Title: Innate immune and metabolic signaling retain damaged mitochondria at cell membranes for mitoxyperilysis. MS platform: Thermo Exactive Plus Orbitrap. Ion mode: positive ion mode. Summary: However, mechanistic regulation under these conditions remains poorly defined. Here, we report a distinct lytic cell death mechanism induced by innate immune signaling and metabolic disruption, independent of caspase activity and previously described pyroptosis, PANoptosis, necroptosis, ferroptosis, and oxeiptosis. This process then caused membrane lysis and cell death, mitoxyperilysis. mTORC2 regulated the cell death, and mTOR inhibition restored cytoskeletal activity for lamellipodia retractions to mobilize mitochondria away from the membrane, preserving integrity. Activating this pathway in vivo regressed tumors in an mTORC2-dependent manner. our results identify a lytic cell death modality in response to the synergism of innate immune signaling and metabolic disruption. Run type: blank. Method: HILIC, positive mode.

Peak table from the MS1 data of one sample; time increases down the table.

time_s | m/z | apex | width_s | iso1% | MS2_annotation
918 | 582.994 | 3.4e6 | 86 | 14 |
918 | 664.997 | 2.2e6 | 148 | 19 |
921 | 140.068 | 3.2e6 | 18 | - |
921 | 365.192 | 2.2e6 | 186 | - |
921 | 146.019 | 1.9e6 | 27 | - |
921 | 746.999 | 1.8e6 | 125 | 28 |
925 | 187.119 | 1.8e6 | 181 | - |
937 | 186.118 | 2.5e7 | 195 | - |
941 | 244.953 | 1.2e8 | 9 | 4 |
941 | 408.959 | 3.8e7 | 9 | 9 |
941 | 490.962 | 3.7e7 | 9 | 9 |
941 | 572.965 | 2.4e7 | 9 | 12 |
941 | 654.968 | 1.8e7 | 9 | 16 |
941 | 326.956 | 1.5e7 | 9 | 5 |
941 | 548.921 | 9.9e6 | 11 | - |
941 | 162.951 | 3.5e6 | 9 | - |
941 | 695.969 | 2.3e6 | 23 | - |
941 | 737.973 | 2.1e6 | 9 | - |
943 | 205.068 | 2.5e6 | 9 | - |
948 | 185.115 | 2.7e8 | 195 | - |
952 | 82.945 | 3.6e6 | 9 | - |
952 | 183.099 | 3.3e6 | 181 | - |
961 | 425.214 | 1.7e6 | 170 | 31 |
993 | 146.019 | 1.9e6 | 73 | - |
1012 | 885.021 | 2.5e6 | 168 | - |
1021 | 884.018 | 1.1e7 | 195 | - |
1027 | 490.962 | 8.2e6 | 9 | 11 |
1027 | 572.965 | 6.0e6 | 9 | 11 |
1027 | 246.950 | 5.9e6 | 11 | - |
1027 | 736.970 | 4.0e6 | 11 | 24 |
1037 | 884.520 | 6.0e6 | 197 | - |
1066 | 89.060 | 2.8e6 | 21 | - |
1077 | 803.018 | 3.0e6 | 170 | - |
1087 | 516.010 | 3.4e7 | 234 | 21 |
1087 | 720.013 | 8.9e6 | 207 | 46 |
1087 | 802.517 | 6.4e6 | 177 | 14 |
1089 | 843.518 | 6.6e6 | 193 | - |
1089 | 679.513 | 2.4e6 | 184 | 12 |
1091 | 843.016 | 7.3e7 | 220 | 22 |
1093 | 802.015 | 1.5e7 | 200 | - |
1093 | 638.010 | 3.0e6 | 186 | - |
1096 | 515.007 | 2.5e8 | 236 | - |
1096 | 597.010 | 1.4e8 | 234 | 16 |
1096 | 679.011 | 1.1e8 | 229 | 17 |
1096 | 761.013 | 8.5e7 | 227 | 21 |
1096 | 761.515 | 4.5e6 | 182 | 13 |
1102 | 164.920 | 4.3e6 | 14 | - |
1102 | 585.972 | 2.7e6 | 11 | - |
1102 | 626.973 | 2.2e6 | 11 | - |
1102 | 328.926 | 2.1e6 | 11 | - |
1102 | 667.975 | 1.9e6 | 11 | - |
1102 | 180.159 | 1.9e6 | 50 | - |
1102 | 246.923 | 1.7e6 | 11 | - |
1105 | 80.948 | 4.0e6 | 9 | - |
1123 | 433.004 | 2.4e8 | 243 | 12 |
1123 | 584.982 | 2.0e6 | 66 | - |
1125 | 351.000 | 1.6e8 | 248 | 9 |
1125 | 270.001 | 5.0e7 | 252 | - |
1132 | 268.998 | 7.3e8 | 252 | - |
1132 | 186.995 | 2.3e8 | 259 | 4 |
1132 | 271.002 | 8.5e6 | 252 | - |
1139 | 104.992 | 2.5e8 | 271 | - |
1148 | 244.953 | 2.3e7 | 9 | 4 |
1148 | 490.963 | 1.1e7 | 9 | 11 |
1148 | 408.959 | 9.3e6 | 9 | 8 |
1148 | 572.965 | 7.7e6 | 9 | 12 |
1148 | 654.968 | 6.5e6 | 9 | 14 |
1148 | 736.971 | 5.0e6 | 9 | - |
1148 | 818.973 | 4.1e6 | 9 | 18 |
1148 | 326.956 | 3.1e6 | 9 | - |
1152 | 105.996 | 6.2e6 | 268 | - |
1152 | 292.959 | 2.0e6 | 77 | 10 |
1166 | 80.948 | 5.8e6 | 9 | - |
1166 | 82.945 | 1.9e6 | 9 | - |
1178 | 80.948 | 8.1e6 | 9 | - |
1178 | 128.953 | 3.7e6 | 77 | - |
1178 | 82.945 | 2.9e6 | 9 | - |
1202 | 80.948 | 4.6e6 | 14 | - |
1202 | 140.068 | 2.1e6 | 75 | 6 |
1214 | 179.035 | 2.3e6 | 32 | 3 |
1260 | 80.948 | 3.0e6 | 10 | - |
1277 | 268.998 | 9.6e6 | 12 | 6 |
1277 | 155.974 | 3.4e6 | 15 | - |
1277 | 244.953 | 2.0e6 | 10 | - |
1282 | 80.948 | 2.9e6 | 10 | - |
1299 | 80.948 | 4.1e6 | 7 | - |
1302 | 244.953 | 5.1e6 | 10 | - |
1302 | 351.000 | 2.4e6 | 10 | - |
1302 | 433.003 | 1.9e6 | 12 | - |
1314 | 155.974 | 2.7e7 | 10 | 4 |
1314 | 278.953 | 1.1e7 | 14 | 5 |
1314 | 197.001 | 1.0e7 | 14 | 7 |
1314 | 360.956 | 6.2e6 | 14 | 7 |
1314 | 173.985 | 5.8e6 | 14 | 4 |
1314 | 131.930 | 5.4e6 | 10 | - |
1314 | 196.951 | 4.9e6 | 14 | - |
1314 | 172.956 | 4.4e6 | 10 | - |
1314 | 118.086 | 3.1e6 | 97 | 6 |
1314 | 138.906 | 2.2e6 | 17 | - |
1314 | 336.911 | 2.0e6 | 14 | - |
1314 | 442.959 | 2.0e6 | 17 | - |
1314 | 153.979 | 1.7e6 | 10 | - |
1321 | 104.992 | 6.0e7 | 17 | 2 |
1321 | 80.948 | 4.4e7 | 17 | - |
1321 | 186.995 | 2.9e7 | 17 | 4 |
1321 | 244.953 | 1.6e7 | 12 | 4 |
1321 | 82.945 | 1.6e7 | 17 | - |
1321 | 220.909 | 4.9e6 | 7 | - |
1321 | 256.820 | 4.0e6 | 19 | - |
1321 | 198.862 | 3.7e6 | 17 | - |
1321 | 196.865 | 3.6e6 | 17 | - |
1321 | 254.823 | 3.1e6 | 19 | - |
1321 | 222.906 | 3.1e6 | 10 | - |
1321 | 314.778 | 2.1e6 | 19 | - |
1321 | 258.817 | 1.9e6 | 19 | - |
1323 | 268.998 | 4.7e7 | 17 | 7 |
1323 | 351.001 | 7.1e6 | 14 | 9 |
1323 | 433.004 | 5.2e6 | 12 | 11 |
1323 | 515.007 | 2.2e6 | 12 | 13 |
1333 | 157.170 | 3.7e6 | 39 | 10 | C9H21N2+
1342 | 268.998 | 1.1e8 | 10 | 7 |
1342 | 104.992 | 8.6e7 | 10 | 2 |
1342 | 80.948 | 5.8e7 | 10 | - |
1342 | 185.115 | 5.7e7 | 10 | 9 |
1342 | 186.995 | 5.4e7 | 10 | 4 |
1342 | 244.953 | 4.3e7 | 10 | - |
1342 | 82.945 | 2.0e7 | 10 | - |
1342 | 351.000 | 1.7e7 | 10 | 8 |
1342 | 433.003 | 1.4e7 | 10 | 12 |
1342 | 246.950 | 1.3e7 | 10 | - |
1342 | 220.909 | 1.1e7 | 10 | - |
1342 | 515.007 | 7.6e6 | 10 | - |
1342 | 222.906 | 7.3e6 | 10 | - |
1342 | 256.820 | 6.9e6 | 10 | - |
1342 | 196.865 | 5.7e6 | 10 | - |
1342 | 408.959 | 5.3e6 | 10 | - |
1342 | 198.862 | 5.3e6 | 10 | - |
1342 | 254.823 | 5.3e6 | 10 | - |
1342 | 314.778 | 3.6e6 | 10 | - |
1342 | 326.956 | 3.6e6 | 10 | - |
1342 | 258.817 | 3.3e6 | 10 | - |
1342 | 597.009 | 3.2e6 | 10 | - |
1342 | 490.962 | 3.2e6 | 10 | - |
1342 | 128.953 | 3.0e6 | 31 | - |
1342 | 138.906 | 2.9e6 | 10 | - |
1342 | 162.951 | 2.8e6 | 10 | - |
1342 | 430.695 | 2.6e6 | 10 | - |
1342 | 316.775 | 2.4e6 | 10 | - |
1342 | 372.737 | 2.3e6 | 10 | - |
1342 | 312.781 | 2.2e6 | 10 | - |
1342 | 432.692 | 2.2e6 | 10 | - |
1342 | 278.953 | 2.1e6 | 10 | - |
1342 | 140.903 | 2.1e6 | 10 | - |
1342 | 374.734 | 1.8e6 | 10 | - |
1342 | 200.859 | 1.8e6 | 10 | - |
1362 | 155.974 | 1.9e7 | 10 | 4 |
1362 | 173.985 | 6.4e6 | 7 | - |
1362 | 197.001 | 5.8e6 | 10 | - |
1362 | 199.001 | 5.2e6 | 29 | 6 |
1362 | 154.977 | 4.1e6 | 17 | 4 |
1362 | 175.985 | 2.8e6 | 22 | - |
1364 | 124.087 | 7.6e6 | 12 | - |
1364 | 159.970 | 3.0e6 | 17 | 4 |
1364 | 98.071 | 2.0e6 | 10 | - |
1386 | 124.087 | 4.8e6 | 10 | 7 |
1418 | 85.076 | 2.2e6 | 64 | 4 | C4H9N2+
1491 | 60.045 | 1.7e7 | 66 | - |
1591 | 155.974 | 7.1e6 | 256 | 4 |
1745 | 60.045 | 2.0e7 | 237 | - |
1748 | 173.985 | 3.1e6 | 51 | 2 |
2048 | 60.045 | 2.7e7 | 310 | - |
2145 | 155.974 | 7.8e6 | 12 | 3 |
2145 | 173.985 | 3.4e6 | 12 | - |
2301 | 74.060 | 2.2e6 | 880 | - |
2308 | 297.278 | 3.5e6 | 1065 | - |
2342 | 74.096 | 2.3e6 | 681 | - |
2420 | 271.262 | 5.3e6 | 742 | 18 | C17H35O2+
2420 | 314.304 | 4.3e6 | 1057 | - |
2420 | 288.289 | 2.1e6 | 559 | 18 | C17H38NO2+
2461 | 155.974 | 8.9e6 | 17 | 4 |
2461 | 173.985 | 3.8e6 | 17 | 3 |
2461 | 529.889 | 2.0e6 | 15 | 26 |
2500 | 60.045 | 3.4e7 | 455 | 5 |
2505 | 118.086 | 2.5e6 | 73 | 6 |
2510 | 74.060 | 2.7e6 | 202 | - |
2512 | 87.092 | 1.8e6 | 22 | 5 |
2514 | 85.076 | 3.2e6 | 15 | 4 | C4H9N2+
2524 | 124.087 | 1.4e7 | 12 | - |
2524 | 98.071 | 4.8e6 | 12 | - | C4H8N3+
2529 | 85.076 | 3.3e6 | 10 | - |
2529 | 87.092 | 2.8e6 | 12 | - |
2529 | 149.023 | 2.5e6 | 15 | 9 |
2529 | 101.071 | 1.9e6 | 10 | - |
2553 | 122.096 | 2.2e6 | 10 | 8 |
2595 | 167.154 | 2.7e6 | 17 | 11 | C10H19N2+
2597 | 139.123 | 3.7e6 | 42 | 9 |
2600 | 153.139 | 2.5e6 | 17 | 10 |
